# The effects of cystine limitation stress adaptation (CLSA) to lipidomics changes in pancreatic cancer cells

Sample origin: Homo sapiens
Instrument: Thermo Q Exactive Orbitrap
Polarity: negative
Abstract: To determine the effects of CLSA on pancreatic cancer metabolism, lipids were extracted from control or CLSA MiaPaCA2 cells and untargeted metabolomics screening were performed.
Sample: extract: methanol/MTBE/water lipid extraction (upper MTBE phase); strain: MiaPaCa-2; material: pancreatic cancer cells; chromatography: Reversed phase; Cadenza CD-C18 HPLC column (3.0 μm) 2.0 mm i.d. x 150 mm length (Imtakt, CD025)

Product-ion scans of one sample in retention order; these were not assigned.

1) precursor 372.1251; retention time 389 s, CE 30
    (61.9883; 82)
    (87.0094; 61)
    (99.9269; 910)
    (112.9868; 82)
    (115.9218; 999)
    (116.9296; 406)
    (144.9245; 195)
    (174.9568; 59)
    (208.0681; 55)
    (248.9959; 52)
    (250.7679; 45)
    (327.1272; 605)
    (327.6605; 48)

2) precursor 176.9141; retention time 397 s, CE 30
    (55.9725; 31)
    (61.9882; 118)
    (73.0296; 28)
    (78.9595; 32)
    (92.9966; 999)
    (106.1263; 35)
    (113.0031; 870)
    (115.9218; 348)
    (132.9735; 244)
    (133.0091; 35)
    (133.0305; 74)
    (133.0668; 138)
    (146.9618; 60)
    (148.9581; 70)
    (148.9663; 42)
    (156.9929; 47)

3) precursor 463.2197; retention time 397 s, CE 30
    (57.0344; 332)
    (61.9882; 890)
    (78.9593; 232)
    (82.8854; 147)
    (87.0096; 192)
    (99.0463; 175)
    (112.9869; 163)
    (129.8842; 139)
    (145.0515; 149)
    (174.9566; 185)
    (179.1631; 167)
    (183.1378; 150)
    (241.2178; 999)
    (273.1344; 260)
    (386.0494; 142)

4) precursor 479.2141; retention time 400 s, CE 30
    (57.9703; 100)
    (61.9883; 585)
    (69.0348; 999)
    (116.9299; 91)
    (188.0973; 89)
    (220.2120; 88)
    (235.8552; 89)
    (245.7900; 98)
    (253.8042; 106)
    (261.2573; 93)
    (267.8917; 92)
    (296.7946; 92)
    (303.0550; 111)
    (328.9861; 99)
    (336.0952; 120)
    (436.1591; 107)

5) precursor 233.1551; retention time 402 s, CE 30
    (83.0507; 14)
    (96.9706; 28)
    (164.9581; 13)
    (186.9471; 8)
    (233.1550; 999)

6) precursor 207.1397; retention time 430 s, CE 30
    (61.9882; 16)
    (87.9260; 131)
    (92.9966; 14)
    (103.9213; 191)
    (104.9290; 11)
    (118.9940; 162)
    (123.9475; 72)
    (139.0022; 12)
    (142.9933; 11)
    (146.9883; 16)
    (160.9411; 14)
    (160.9481; 45)
    (162.9838; 546)
    (163.0045; 69)
    (179.9371; 17)
    (186.9993; 18)
    (207.1396; 999)

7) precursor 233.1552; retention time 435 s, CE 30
    (83.0507; 22)
    (96.9707; 30)
    (164.9578; 8)
    (186.9474; 7)
    (233.1551; 999)

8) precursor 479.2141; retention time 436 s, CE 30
    (53.0513; 109)
    (61.9883; 999)
    (69.0014; 933)
    (69.0034; 405)
    (121.0239; 126)
    (121.8902; 104)
    (129.8490; 112)
    (130.1316; 105)
    (270.7076; 131)
    (319.1261; 114)
    (357.6968; 130)
    (388.4378; 125)
    (411.0953; 132)
    (421.7407; 115)
    (473.9077; 126)

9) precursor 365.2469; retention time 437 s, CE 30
    (61.9882; 999)
    (87.0095; 161)
    (104.0447; 120)
    (151.8610; 124)
    (174.9268; 120)
    (221.0036; 173)
    (285.8167; 123)

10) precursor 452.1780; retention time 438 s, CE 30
    (54.0678; 24)
    (57.0343; 33)
    (61.9882; 999)
    (65.0060; 26)
    (73.9818; 27)
    (86.9370; 24)
    (87.0097; 28)
    (112.9866; 111)
    (140.0129; 48)
    (147.1183; 24)
    (181.1562; 31)
    (391.2641; 51)

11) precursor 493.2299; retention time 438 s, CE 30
    (58.8986; 98)
    (61.9883; 904)
    (69.0328; 999)
    (87.0094; 233)
    (111.0854; 101)
    (125.9891; 100)
    (148.8571; 126)
    (192.0851; 95)
    (207.9648; 108)
    (209.2050; 106)
    (289.8347; 98)
    (293.2137; 86)
    (333.8059; 137)
    (338.2682; 115)
    (352.1001; 124)

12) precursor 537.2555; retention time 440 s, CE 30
    (61.9882; 942)
    (63.0916; 144)
    (69.0815; 767)
    (69.0836; 999)
    (344.3758; 178)
    (352.9845; 164)
    (367.7441; 171)
    (368.9450; 159)
    (377.3659; 155)
    (528.9561; 175)
    (532.9672; 186)

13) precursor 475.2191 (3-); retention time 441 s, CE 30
    (112.9867; 999)
    (115.9217; 652)
    (117.8737; 485)
    (126.2161; 496)
    (149.1049; 517)
    (151.8539; 491)
    (160.6611; 502)
    (162.7862; 483)
    (174.4297; 534)
    (269.0368; 519)
    (289.5877; 531)
    (316.0007; 610)
    (338.9222; 509)
    (374.5779; 567)
    (457.1036; 541)
    (470.9655; 536)
    (770.2285; 528)
    (900.0697; 577)
    (1030.8152; 543)
    (1031.1473; 563)
    (1314.0131; 543)
    (1416.4124; 703)

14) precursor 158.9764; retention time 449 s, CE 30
    (57.0344; 46)
    (97.0669; 117)
    (101.0254; 40)
    (115.0776; 23)
    (115.9218; 999)
    (116.9219; 42)
    (116.9295; 27)
    (130.9846; 51)

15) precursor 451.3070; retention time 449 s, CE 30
    (51.9499; 44)
    (57.0343; 47)
    (61.9882; 999)
    (87.0094; 58)
    (197.2110; 45)
    (306.0153; 41)
    (307.0172; 66)
    (326.9888; 44)
    (420.8904; 56)
    (451.3042; 79)

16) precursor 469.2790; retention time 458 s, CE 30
    (61.9883; 999)
    (72.9149; 114)
    (112.9867; 579)
    (136.1110; 163)
    (165.9307; 143)
    (263.2856; 121)
    (268.3107; 149)
    (279.7708; 129)

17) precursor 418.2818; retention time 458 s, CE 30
    (57.0343; 48)
    (61.9883; 999)
    (68.8980; 377)
    (68.8996; 64)
    (87.0094; 134)
    (99.0462; 40)
    (112.9866; 46)
    (129.1358; 35)
    (145.0518; 44)
    (210.1715; 38)
    (275.0123; 51)
    (299.1089; 36)
    (327.7905; 38)
    (331.2685; 281)
    (334.0254; 35)
    (349.7547; 34)

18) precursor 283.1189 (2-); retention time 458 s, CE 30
    (57.0343; 517)
    (59.0136; 603)
    (61.9883; 940)
    (69.8764; 205)
    (69.8783; 246)
    (81.0350; 231)
    (83.0508; 999)
    (97.0668; 156)
    (97.2610; 208)
    (99.0463; 483)
    (112.9868; 165)
    (125.0619; 144)
    (152.9796; 179)
    (179.0133; 425)
    (180.9930; 144)
    (181.0880; 150)
    (215.0929; 642)
    (239.1654; 624)
    (239.2016; 539)
    (262.9946; 150)
    (265.1809; 625)
    (283.1186; 526)

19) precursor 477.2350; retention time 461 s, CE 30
    (58.0141; 94)
    (61.9882; 220)
    (69.0213; 999)
    (76.0742; 102)
    (87.0095; 488)
    (103.8945; 92)
    (140.9646; 97)
    (260.0674; 97)
    (277.7265; 119)
    (320.8069; 102)
    (353.3346; 105)
    (380.9054; 133)
    (467.5623; 105)

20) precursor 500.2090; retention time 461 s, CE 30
    (50.9729; 152)
    (61.9882; 999)
    (69.0173; 981)
    (69.0193; 892)
    (112.9867; 188)
    (115.9214; 204)
    (116.9365; 163)
    (132.1466; 155)
    (145.0661; 188)
    (157.0580; 161)
    (167.9169; 164)
    (190.9656; 740)
    (329.7537; 182)
    (491.5670; 226)

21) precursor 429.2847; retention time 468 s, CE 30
    (61.9882; 92)
    (99.0098; 999)
    (109.8643; 47)
    (112.9866; 291)
    (137.0623; 49)
    (300.0615; 52)

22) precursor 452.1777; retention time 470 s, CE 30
    (61.9883; 999)
    (69.0369; 264)
    (71.8962; 22)
    (81.0899; 24)
    (83.9994; 25)
    (112.9868; 59)
    (116.0313; 23)
    (156.9518; 25)
    (177.8940; 24)
    (221.1898; 30)
    (244.0033; 27)
    (281.2481; 26)
    (290.2246; 24)
    (332.9322; 26)

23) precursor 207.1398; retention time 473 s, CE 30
    (61.9882; 26)
    (68.9474; 30)
    (68.9495; 50)
    (92.9966; 8)
    (96.9707; 12)
    (103.9213; 28)
    (118.9941; 81)
    (123.0077; 8)
    (142.9936; 13)
    (143.0137; 14)
    (146.9886; 10)
    (160.9408; 11)
    (162.9839; 371)
    (163.0048; 49)
    (166.9938; 13)
    (181.0101; 9)
    (187.0000; 36)
    (207.1396; 999)

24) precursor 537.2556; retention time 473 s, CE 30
    (53.0090; 67)
    (61.9883; 90)
    (64.9417; 73)
    (68.9460; 999)
    (187.1455; 87)
    (237.0303; 84)
    (240.9119; 90)
    (269.9174; 89)
    (311.1033; 78)
    (322.8222; 82)

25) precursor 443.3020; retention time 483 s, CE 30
    (54.8961; 21)
    (61.9882; 77)
    (69.0346; 771)
    (87.0092; 24)
    (113.0255; 999)
    (131.0358; 40)
    (248.2495; 21)
    (255.2332; 125)

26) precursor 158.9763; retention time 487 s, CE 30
    (57.0344; 35)
    (97.0669; 92)
    (101.0254; 29)
    (115.9218; 999)
    (116.9219; 45)
    (116.9295; 25)
    (130.9846; 32)

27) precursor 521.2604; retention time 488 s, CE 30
    (61.9883; 226)
    (68.9758; 999)
    (87.0095; 123)
    (104.8675; 101)
    (112.9868; 133)
    (212.0296; 98)
    (311.7815; 96)
    (321.2074; 102)
    (404.1186; 127)
    (500.7088; 107)

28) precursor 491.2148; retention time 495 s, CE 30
    (57.0343; 675)
    (60.9179; 733)
    (61.9882; 892)
    (79.0200; 649)
    (87.0094; 999)
    (105.9485; 645)
    (115.9226; 705)
    (207.2475; 720)
    (370.0340; 754)
    (376.6762; 770)

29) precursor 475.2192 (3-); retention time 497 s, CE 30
    (101.4603; 411)
    (112.9868; 999)
    (118.0032; 394)
    (121.1809; 420)
    (134.9353; 420)
    (152.3491; 485)
    (228.1340; 561)
    (263.6363; 423)
    (329.6900; 505)
    (384.0216; 483)
    (434.9830; 458)
    (604.3190; 462)
    (720.9465; 469)
    (967.0863; 539)
    (993.0361; 608)
    (1154.2903; 648)
    (1186.4996; 514)
    (1222.0602; 494)

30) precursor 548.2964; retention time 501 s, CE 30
    (53.9493; 70)
    (61.9882; 129)
    (102.0753; 52)
    (102.9411; 52)
    (138.8833; 67)
    (196.0390; 92)
    (218.1983; 58)
    (283.2644; 999)
    (408.9760; 58)
    (439.7276; 62)
    (440.2751; 76)
    (480.3087; 116)
    (495.3669; 66)
    (517.7530; 62)
